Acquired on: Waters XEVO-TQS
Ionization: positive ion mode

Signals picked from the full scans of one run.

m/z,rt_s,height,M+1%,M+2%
711.462,405,5.5e6,-,-
534.861,443,5.3e6,-,-
628.507,462,5.5e6,-,-
666.976,471,5.5e6,-,-
652.382,494,5.2e6,-,-
652.062,497,5.4e6,-,-
753.578,497,4.7e6,-,-
606.040,500,5.2e6,-,-
518.026,503,5.1e6,-,-
623.131,506,5.5e6,-,-
652.318,509,5.4e6,-,-
798.895,513,5.3e6,-,-
490.757,516,5.3e6,-,-
561.809,522,5.4e6,-,-
842.419,522,5.2e6,-,-
696.164,522,4.9e6,-,-
474.050,522,4.8e6,-,-
561.873,522,4.6e6,-,-
754.922,522,4.6e6,-,-
496.326,525,5.2e6,-,-
628.123,525,5.1e6,-,-
490.885,525,4.5e6,-,-
621.594,528,5.5e6,-,-
605.912,528,4.9e6,-,-
150.509,528,4.9e6,-,-
358.377,532,5.0e6,-,-
562.642,535,5.5e6,-,-
539.790,535,5.5e6,-,-
540.750,535,5.2e6,-,-
563.794,535,4.7e6,-,-
564.306,538,5.5e6,-,-
755.179,538,5.1e6,-,-
